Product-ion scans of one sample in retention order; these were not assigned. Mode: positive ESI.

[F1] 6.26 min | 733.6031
86.0972 4
124.9992 10
184.0719 100
184.9601 5
185.0744 41
731.2211 14

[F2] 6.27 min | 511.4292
208.2056 36
209.2087 26
227.2213 4
475.4710 8
493.4813 100

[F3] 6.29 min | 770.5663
184.0733 16
579.5322 11
580.5370 15
581.5399 69
629.5095 3
753.5554 7
770.5699 100

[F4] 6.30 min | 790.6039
184.0735 16
605.5507 36
649.5140 5
732.5546 100

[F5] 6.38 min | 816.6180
184.0735 12
758.5682 100
816.6215 20

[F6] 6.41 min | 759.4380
124.9994 9
184.0722 100
184.9604 4
185.0747 40
757.1542 16

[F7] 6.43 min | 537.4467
135.1196 4
208.2029 6
209.2057 7
257.2080 5
281.0520 4
282.0525 4
283.2258 35
311.2555 84
337.2754 8
445.4204 5
501.4940 6
519.4358 88
519.4749 38
537.4517 100

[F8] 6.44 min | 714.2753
573.4865 100
696.5768 10

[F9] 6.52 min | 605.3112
117.0095 5
283.2255 3
284.2320 2
347.1787 1
570.4548 2
575.3048 31
588.4734 2
605.3157 100

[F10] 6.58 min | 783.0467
184.0730 100
758.5739 6
780.5547 8
783.0363 27

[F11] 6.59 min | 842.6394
184.0742 10
784.5840 100
842.6373 20

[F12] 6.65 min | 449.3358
59.0618 48
95.0874 3
109.1011 3
413.4157 5
431.4354 14
432.3896 4
449.3406 100

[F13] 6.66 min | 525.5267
194.1885 10
195.1915 6
208.2045 18
209.2092 13
471.4959 12
489.4988 20
507.4959 100
525.5243 55

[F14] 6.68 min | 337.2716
59.0627 62
81.0751 5
109.1025 4
279.0897 4
337.2710 100

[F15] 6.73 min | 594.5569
59.0633 11
295.2116 1
339.3009 1
351.2451 3
351.2701 2
353.2583 2
353.2794 1
464.4056 1
499.1011 1
518.4940 3
559.4993 1
559.5280 3
576.5085 4
576.5687 1
577.4448 4
594.5576 100

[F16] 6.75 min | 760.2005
184.0732 100
185.0757 18
186.0771 5
223.0640 7
266.9978 6
281.0493 11
355.0702 40
371.0999 53
429.0917 11
445.1192 5
575.5032 7
760.2049 98

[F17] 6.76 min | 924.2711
221.0832 1
223.0627 2
266.9984 3
281.0516 6
297.0800 2
341.0173 8
355.0686 24
371.1003 26
415.0367 1
429.0890 21
445.1192 17
503.1100 3
519.1421 3
889.2299 14
924.2697 100

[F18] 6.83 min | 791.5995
184.0737 10
605.5504 12
606.5532 100
732.6066 7
733.5972 70

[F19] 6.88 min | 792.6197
184.0728 20
521.4555 6
577.5186 8
578.5214 7
606.5600 5
607.5610 27
651.5367 61
719.5419 4
734.5694 100

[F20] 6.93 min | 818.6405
184.0735 12
760.5850 100
818.6382 24

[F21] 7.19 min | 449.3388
59.0626 42
449.3396 100

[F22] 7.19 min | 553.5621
252.2684 9
253.2719 8
264.2686 66
265.2720 69
282.2793 11
283.2829 13
505.5175 8
517.5178 25
535.5271 100

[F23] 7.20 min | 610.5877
59.0630 14
311.2576 10
312.2615 18
313.2645 12
337.2728 10
338.2755 18
339.2800 13
575.4949 95
593.5032 22
610.5805 100

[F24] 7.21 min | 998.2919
221.0832 1
223.0637 2
266.9991 3
281.0508 8
297.0829 2
341.0168 9
355.0701 24
371.1007 27
415.0365 2
429.0895 20
445.1190 18
503.1060 11
519.1353 4
963.2521 19
998.2876 100

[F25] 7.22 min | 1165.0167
574.5161 100
613.4813 84
1165.0100 79

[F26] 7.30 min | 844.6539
184.0725 11
573.4832 4
786.5990 100
844.6558 33

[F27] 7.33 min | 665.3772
159.0815 5
215.1443 11
259.0730 4
271.2068 6
279.1120 6
361.1005 10
511.2051 12
567.2676 34
605.3149 38
623.3218 100
648.5483 10
648.5706 5
665.3733 45

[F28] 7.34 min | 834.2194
223.0640 3
266.9992 3
281.0512 6
297.0865 2
341.0185 5
355.0695 24
371.1004 27
429.0884 9
445.1210 11
447.0983 2
775.5811 1
834.2209 100

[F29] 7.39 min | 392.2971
149.0228 100
150.0260 55
167.0342 14
168.0377 8
279.1626 4
280.1635 10

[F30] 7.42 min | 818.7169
184.0733 14
547.4690 64
575.5106 8
590.5547 8
633.5806 15
731.5772 13
758.5068 8
759.5417 5
760.5928 100
818.7097 99

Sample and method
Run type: pooled QC
Method: QTOF positive mode
Data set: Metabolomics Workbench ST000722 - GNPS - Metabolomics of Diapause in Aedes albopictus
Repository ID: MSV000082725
